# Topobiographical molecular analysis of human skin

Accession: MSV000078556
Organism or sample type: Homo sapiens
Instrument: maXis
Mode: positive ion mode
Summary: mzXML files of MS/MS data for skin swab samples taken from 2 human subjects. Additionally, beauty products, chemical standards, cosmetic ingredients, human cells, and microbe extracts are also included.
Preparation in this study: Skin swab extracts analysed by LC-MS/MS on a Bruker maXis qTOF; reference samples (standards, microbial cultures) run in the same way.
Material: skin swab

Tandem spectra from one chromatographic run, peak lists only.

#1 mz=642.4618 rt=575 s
**major, > 15 %** 309.1302 383.2031 327.1417 161.0562 253.0678 235.0569 213.0752 439.2660 495.3317 181.0446 163.0725 207.0632 384.2062 642.4655 551.3947 455.3289
**minor, ≤ 15 %** 310.1363 135.0446

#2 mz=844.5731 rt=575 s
**major, > 15 %** 341.2671 827.5859 555.3862 129.0523 147.0640 828.5733 840.6596 841.6393 227.1938 337.0994 680.6025 701.4434 487.3151 365.1272 709.3970 105.0355 509.3049 556.2551

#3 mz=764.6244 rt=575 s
**major, > 15 %** 283.2604 284.2625 141.1090
**minor, ≤ 15 %** 365.1301 324.3048 761.5907 149.1011 463.2987 762.2298 323.2960 681.4241 745.3088 267.1614 325.0894 177.0875 504.9679 625.1510 762.5356

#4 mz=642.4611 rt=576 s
**major, > 15 %** 309.1310 383.2039 253.0685 327.1419 439.2661 213.0735 181.0464 161.0558 455.3311 384.2080 207.0605 551.3925 235.0571 310.1333 456.3412 153.0495
**minor, ≤ 15 %** 311.1375 328.1483

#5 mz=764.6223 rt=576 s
**major, > 15 %** 283.2598
**minor, ≤ 15 %** 141.1114 762.6340 284.2650 357.7648 399.3207 289.2324 761.6116 283.3321 365.1354 762.5731 117.0871 173.1501 603.4554 255.0697 269.7153 272.1861 107.9654

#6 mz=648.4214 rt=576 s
**major, > 15 %** 337.1015
**minor, ≤ 15 %** 338.1066 646.4630 645.4105 213.0755 95.0888 256.0773 105.0723 173.1557 207.1041 239.2620 261.1095 470.3417 123.1133 135.0017 276.7083 645.5110 155.1306

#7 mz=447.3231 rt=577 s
**major, > 15 %** 149.0214 150.0251
**minor, ≤ 15 %** 121.0261 365.1269 121.0680 310.1660 107.9665 226.9422 289.1796 338.0969 149.0769 335.2733 151.0228 195.1170 359.9870 167.0306 444.3355

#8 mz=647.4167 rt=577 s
**major, > 15 %** 337.1011 456.3358 213.0745
**minor, ≤ 15 %** 645.4797 123.0803 214.0782 309.1305 139.0700 235.0523 338.1074 455.3339 189.0535 309.2700 316.3100 147.0666 122.0677 134.0863 195.0588

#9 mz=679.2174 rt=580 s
**major, > 15 %** 365.1339 337.1028 366.1347
**minor, ≤ 15 %** 338.1057 283.2609 284.2685 339.1085 677.5241 664.4651 257.1092 439.3381 272.1993 307.2075 559.1617 105.0346 135.1219 268.9910 367.1423

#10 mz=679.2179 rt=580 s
**major, > 15 %** 365.1339 337.1022 366.1356
**minor, ≤ 15 %** 338.1071 677.4904 339.1078 283.2614 367.1327 677.6133 105.0377 269.7154 214.1559 243.1713 364.0385 111.0424 135.1219 302.9155 341.3107

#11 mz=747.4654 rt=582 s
**major, > 15 %** 745.5443 744.5340 205.0834 269.1014 251.0909 187.0712 309.2808 189.0878 572.3967 744.3931 215.0689 224.0939 234.1459 310.2800 206.0854 252.0928 573.3928 270.1047

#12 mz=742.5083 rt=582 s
**major, > 15 %** 269.0981 381.2225 187.0753 251.0905 438.2796 493.3474 308.1468 553.3760 159.0809 205.0843
**minor, ≤ 15 %** 290.1359 326.1628 233.0785 223.0955 215.0679 188.0796 270.1043 550.4113

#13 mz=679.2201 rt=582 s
**major, > 15 %** 365.1331 337.1019 366.1370
**minor, ≤ 15 %** 338.1050 283.2626 676.5937 367.1413 677.6154 368.1373 284.2633 339.1054 672.2622 361.2389 241.1973 677.5201 123.9375 243.1000 301.7298

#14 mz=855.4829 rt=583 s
**major, > 15 %** 851.5822 311.2914 177.0885 345.1271 852.5725 853.6804 853.5862 545.2336 835.5391 378.1966 323.1281 853.5356 312.2947 399.1739 490.3587 123.0405 109.1005 478.8177

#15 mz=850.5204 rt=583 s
**major, > 15 %** 177.0877 377.1905 311.2911 312.2957 833.5436 105.0314 577.3590 111.0424 509.3052 511.4033 178.0944 129.0488 711.5027 723.4337 341.2629 847.6186 284.2718 577.2951

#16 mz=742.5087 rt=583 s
**major, > 15 %** 269.0988 381.2227 205.0846 251.0885 553.3649 244.1333 233.0789 270.1051 308.1437 189.0901 177.0879 262.1418 438.2834 742.5198 187.0749 439.2853 550.4070 311.1172

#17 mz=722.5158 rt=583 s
**major, > 15 %** 283.2599 720.6313 381.1061 284.2643 337.0977
**minor, ≤ 15 %** 117.0877 365.1370 115.1095 381.2228 719.8879 173.1517 550.4047 719.5380 102.0958 231.1948 177.0939 720.7479 362.2236

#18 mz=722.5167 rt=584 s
**major, > 15 %** 720.6307 283.2608 714.0300 284.2626 714.5286 365.1331 115.1106 381.1075 337.0985
**minor, ≤ 15 %** 173.1516 720.5527 720.8879 719.5656 543.3889 383.1031 414.8199 720.2892 285.2658

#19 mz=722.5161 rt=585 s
**major, > 15 %** 283.2622 720.6315 284.2625 337.1026 381.1077 173.1509 117.0880 382.1181 365.1362 714.0309 251.0863 714.5362
**minor, ≤ 15 %** 301.2155 719.5460 99.0791 115.1094 720.5479 719.8572

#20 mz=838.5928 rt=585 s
**major, > 15 %** 835.7049 541.1186 310.2803 346.1639 309.2754 173.1533 115.1071 117.0903 364.1754 835.5460 233.1696 365.1345 445.9934 836.1121 788.2696 836.7117 542.1106 185.1284

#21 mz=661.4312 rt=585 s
**major, > 15 %** 365.1246 255.2317 283.2614 338.1044 337.0986 225.0732 349.2795 266.1714 394.7967 175.1363 179.0706 331.1942 393.3404 523.7887 301.2328 577.4706 197.0827 214.1531

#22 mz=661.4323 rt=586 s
**major, > 15 %** 365.1349 283.2628 225.0724 255.2323 151.0761 226.0795 468.3297 469.3406 291.2138 467.3351 470.3375 645.5571 317.1756 658.5219 659.5062 214.1210 437.2153 118.0961

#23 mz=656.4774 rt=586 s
**major, > 15 %** 225.0726 467.3341 151.0725 355.2059 179.0694 226.0750 197.0804 337.1996 356.2113
**minor, ≤ 15 %** 338.1053 430.2839 153.0526 468.3341 152.0773 397.2139 284.2599 169.0878 317.1696

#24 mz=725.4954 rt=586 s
**major, > 15 %** 722.5468 723.0507 723.5532 722.3184 381.1053 337.1028 714.5388
**minor, ≤ 15 %** 233.1731 117.0896 231.1940 721.6367 173.1488 283.2634 284.2612 365.1350 723.3257 338.1045 226.9469

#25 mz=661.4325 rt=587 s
**major, > 15 %** 283.2617 272.1940 225.0759 231.1940 658.5018 239.8375 270.1824 302.7010 532.8825 658.1762 197.0753 366.1487 368.7841 418.9441 469.3322 225.1159 339.2095 377.7762

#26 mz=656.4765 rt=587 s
**major, > 15 %** 225.0728 467.3310 207.0651 151.0747 226.0759 355.2033 639.4796 338.1023 179.0681
**minor, ≤ 15 %** 337.1969 208.0677 656.4709 468.3348 580.4699 579.4506 133.0659 197.0778 654.5317

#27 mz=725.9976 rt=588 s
**major, > 15 %** 723.0511 722.5535 723.5524 337.1017 173.1506 724.0591
**minor, ≤ 15 %** 115.1092 381.1096 269.7209 603.4213 283.2658 284.2634 485.3555 714.0405 723.3243 365.1337 243.1775 243.9407

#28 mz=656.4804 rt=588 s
**major, > 15 %** 225.0729 467.3334 468.3329 355.2108 151.0739 264.1234 282.1280 579.4600 656.4854
**minor, ≤ 15 %** 365.1306 337.1964 654.5266 243.0866 179.0693 356.2128 366.1374 240.2040 161.0554

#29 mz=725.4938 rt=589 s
**major, > 15 %** 723.0507 722.5475 723.5494 337.1003
**minor, ≤ 15 %** 381.1057 365.1357 173.1513 283.2604 714.5256 117.0880 723.3130 123.9374 721.6426 115.1100 231.1943 717.0299 338.1013 714.0446

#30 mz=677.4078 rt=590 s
**major, > 15 %** 365.1337 337.1030 366.1354
**minor, ≤ 15 %** 283.2621 338.1046 284.2691 367.1359 281.2510 388.8559 226.9452 298.7430 307.2667 386.8727 337.6657 339.1140 361.2253 674.6768 603.9146

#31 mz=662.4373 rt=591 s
**major, > 15 %** 365.1340 601.4431 225.0723 549.3261 489.3175 207.0626 658.5020 659.4958 550.3338 660.5007 660.0136 309.2784 366.1357 281.2544 660.2230 347.2118 658.1353 141.1313

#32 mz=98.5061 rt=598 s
**major, > 15 %** 90.0046 96.9591

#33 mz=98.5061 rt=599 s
**major, > 15 %** 90.0053 89.0086

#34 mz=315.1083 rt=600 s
**major, > 15 %** 149.0580 177.0893 105.0314
**minor, ≤ 15 %** 106.0343 246.8589 203.9942 248.8980 313.1622 150.0604 155.9885 178.0901 190.9652 311.0384 123.0382 147.0351 197.9655 214.9158 216.1212

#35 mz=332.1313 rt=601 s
**major, > 15 %** 149.0575 105.0312 150.0598
**minor, ≤ 15 %** 209.1145 106.0343 278.8420 259.9348 236.0193 247.8678 151.0995 161.0144 293.0554 129.8676 235.0063 253.8866 131.9719 219.8992 255.9117
